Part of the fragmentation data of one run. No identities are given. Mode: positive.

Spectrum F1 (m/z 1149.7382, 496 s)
1149.7400: 100
86.0967: 73
136.0758: 63
185.1648: 22
213.1597: 20
70.0655: 3

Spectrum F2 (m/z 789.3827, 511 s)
86.0963: 100
277.1183: 99
249.1233: 69
407.2293: 47
378.1658: 38
780.3659: 35
390.2024: 26
131.1178: 21
360.1557: 13
501.2350: 6
293.1487: 4

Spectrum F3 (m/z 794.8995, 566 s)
277.1181: 100
249.1230: 67
86.0964: 66
390.2021: 40
407.2288: 32
794.8964: 28
786.3840: 20
362.2077: 19
131.1178: 15
793.3735: 14
404.1814: 13
779.3967: 7
501.2337: 6
666.3123: 6
152.0708: 6

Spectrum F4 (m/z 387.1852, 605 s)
105.0700: 100
175.0155: 31
331.1302: 13
121.0648: 7
83.0492: 4

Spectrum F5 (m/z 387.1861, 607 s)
105.0701: 100
175.0155: 41
331.1303: 18
387.1917: 14
121.0650: 6
83.0492: 4

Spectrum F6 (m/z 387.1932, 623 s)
175.0152: 100
331.1295: 72
387.1921: 53
83.0489: 10
231.0782: 8
275.1750: 5

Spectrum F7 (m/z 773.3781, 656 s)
331.1308: 100
387.1931: 90
175.0155: 14
773.3757: 5

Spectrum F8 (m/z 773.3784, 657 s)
331.1303: 100
387.1931: 87
175.0155: 11
773.3771: 5

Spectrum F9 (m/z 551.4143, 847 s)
236.1494: 100
184.0735: 36
116.0711: 6
144.1023: 5

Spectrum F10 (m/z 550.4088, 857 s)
236.1494: 100
550.4082: 72
184.0735: 35
104.1068: 10
86.0971: 4

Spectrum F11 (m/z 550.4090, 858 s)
236.1490: 100
550.4078: 67
104.1070: 14
86.0964: 5

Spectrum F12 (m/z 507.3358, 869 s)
104.1072: 100
184.0735: 38
125.0000: 11
86.0968: 10

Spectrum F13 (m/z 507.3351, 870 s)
104.1071: 100
184.0734: 39
124.9998: 12
86.0968: 10

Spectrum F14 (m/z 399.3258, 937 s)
136.0615: 100
352.3565: 11
358.2961: 5

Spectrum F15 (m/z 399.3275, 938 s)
136.0615: 100
352.3551: 9

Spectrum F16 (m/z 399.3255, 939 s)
136.0616: 100
352.3559: 11
381.3136: 5

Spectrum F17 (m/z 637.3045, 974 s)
637.3032: 100
337.0237: 61
393.0869: 43
184.0729: 26
581.2415: 25
147.1169: 21
525.1807: 16
163.0151: 6
83.0493: 5

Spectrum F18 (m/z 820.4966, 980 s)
277.1789: 100
184.0730: 82
820.4949: 43
249.1846: 23
802.4833: 15
617.4756: 13
635.4851: 12
111.0432: 5

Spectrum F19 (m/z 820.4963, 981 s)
277.1797: 100
184.0734: 69
820.4952: 43
137.0597: 27
802.4856: 16
617.4769: 15
111.0436: 5

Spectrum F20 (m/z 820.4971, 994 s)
277.1797: 100
820.4938: 43
184.0734: 40
137.0595: 26
249.1847: 21
802.4865: 17
617.4783: 13
231.1738: 12
341.3060: 12
635.4883: 11
351.2165: 7
203.1787: 5
111.0440: 4

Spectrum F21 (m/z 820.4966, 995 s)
277.1795: 100
184.0731: 48
820.4931: 43
137.0594: 26
249.1848: 21
802.4830: 15
617.4758: 13
231.1734: 13
341.3044: 12
635.4863: 10
351.2166: 6
203.1793: 5
111.0436: 5

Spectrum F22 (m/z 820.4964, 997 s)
277.1795: 100
184.0730: 57
820.4944: 47
137.0596: 25
249.1845: 21
802.4818: 16
617.4769: 15
635.4858: 9
351.2155: 8
203.1788: 5
111.0440: 5

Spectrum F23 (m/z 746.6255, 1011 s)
184.0731: 100
746.6262: 95
460.3995: 62
104.1072: 15
132.1024: 4

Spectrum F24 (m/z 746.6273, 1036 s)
746.6255: 100
184.0730: 91
460.3991: 70
104.1066: 6

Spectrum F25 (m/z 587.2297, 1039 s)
587.2267: 100
483.2168: 19
511.2136: 14
527.2091: 7
455.2234: 5

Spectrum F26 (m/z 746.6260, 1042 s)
746.6242: 100
184.0725: 93
460.3985: 67
144.1018: 5

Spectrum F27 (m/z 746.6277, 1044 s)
746.6276: 100
184.0730: 98
460.4001: 77
144.1014: 5
86.0967: 5

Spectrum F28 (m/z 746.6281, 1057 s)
746.6258: 100
184.0733: 77
460.3998: 67
104.1071: 5
144.1019: 5

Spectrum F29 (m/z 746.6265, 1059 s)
746.6251: 100
184.0734: 90
460.4005: 70
104.1068: 6
144.1021: 4

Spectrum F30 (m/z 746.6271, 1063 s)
746.6264: 100
184.0730: 79
460.3999: 75
104.1071: 5

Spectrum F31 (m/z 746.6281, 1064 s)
746.6263: 100
184.0730: 74
460.3990: 68
104.1069: 7
144.1018: 5

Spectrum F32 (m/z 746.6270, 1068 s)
746.6259: 100
184.0735: 76
460.3997: 70
104.1072: 5

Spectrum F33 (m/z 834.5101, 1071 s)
184.0730: 100
277.1795: 65
834.5101: 29
249.1848: 15
137.0596: 14
617.4767: 9
649.5028: 7
802.4847: 7
832.5737: 6
104.1069: 5
341.3043: 5

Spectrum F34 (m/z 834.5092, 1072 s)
184.0729: 100
277.1791: 82
834.5107: 36
137.0593: 17
249.1848: 15
617.4774: 10
649.5028: 9
231.1748: 7
802.4819: 7
832.5745: 5
341.3055: 4

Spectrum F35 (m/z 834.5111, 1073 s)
277.1797: 100
184.0731: 92
834.5098: 45
137.0596: 20
249.1845: 19
617.4755: 13
649.5026: 11
802.4838: 11
231.1743: 10
364.2117: 6
341.3048: 6
832.5797: 5
203.1801: 4
351.2165: 4
111.0438: 4

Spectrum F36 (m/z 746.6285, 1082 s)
746.6258: 100
460.3995: 78
184.0733: 62
144.1014: 5
104.1065: 4

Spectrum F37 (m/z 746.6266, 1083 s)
460.3996: 100
746.6265: 94
184.0731: 83
144.1019: 8

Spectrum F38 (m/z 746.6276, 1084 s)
746.6263: 100
460.3997: 80
184.0732: 58
144.1011: 5

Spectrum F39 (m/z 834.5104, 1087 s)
277.1793: 100
184.0729: 67
834.5098: 41
137.0594: 21
249.1846: 19
617.4760: 13
649.5021: 10
802.4843: 10
231.1734: 10
341.3041: 5
364.2102: 5
351.2164: 4

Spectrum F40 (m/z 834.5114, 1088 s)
277.1794: 100
184.0731: 58
834.5111: 40
137.0595: 21
249.1848: 19
617.4770: 12
649.5033: 11
802.4846: 10
231.1740: 9
364.2125: 6
341.3049: 5

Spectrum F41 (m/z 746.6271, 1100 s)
746.6272: 100
460.3994: 72
184.0731: 65

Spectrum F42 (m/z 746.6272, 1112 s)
746.6265: 100
460.3997: 80
184.0732: 60

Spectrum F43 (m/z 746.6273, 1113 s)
746.6271: 100
460.3997: 81
184.0733: 55
144.1022: 5

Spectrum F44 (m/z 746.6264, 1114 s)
460.3999: 100
746.6277: 86
184.0734: 85

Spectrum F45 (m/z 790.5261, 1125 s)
184.0730: 100
277.1801: 14
788.6218: 4

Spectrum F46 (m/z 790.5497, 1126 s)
184.0732: 100
277.1796: 15
104.1069: 5

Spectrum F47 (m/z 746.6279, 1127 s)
746.6277: 100
460.3999: 88
184.0734: 71
744.5867: 7
144.1017: 6

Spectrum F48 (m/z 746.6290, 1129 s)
746.6269: 100
460.3992: 79
184.0730: 74
744.5864: 7
104.1072: 4

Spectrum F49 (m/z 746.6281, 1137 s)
184.0732: 100
746.6262: 89
460.3995: 74
744.5859: 13

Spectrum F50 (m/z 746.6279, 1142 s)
184.0730: 100
746.6250: 71
460.3991: 59
744.5851: 15

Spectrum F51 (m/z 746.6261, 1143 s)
184.0728: 100
746.6264: 67
460.3991: 57
744.5870: 13
86.0967: 4

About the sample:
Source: Orbicella faveolata
Instrument: impact II
Preparation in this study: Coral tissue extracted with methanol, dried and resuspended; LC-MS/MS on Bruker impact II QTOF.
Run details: time: Fall; health: SCTLD present; setting: Sand; material: coral tissue extract; treatment: amoxicillin
Title: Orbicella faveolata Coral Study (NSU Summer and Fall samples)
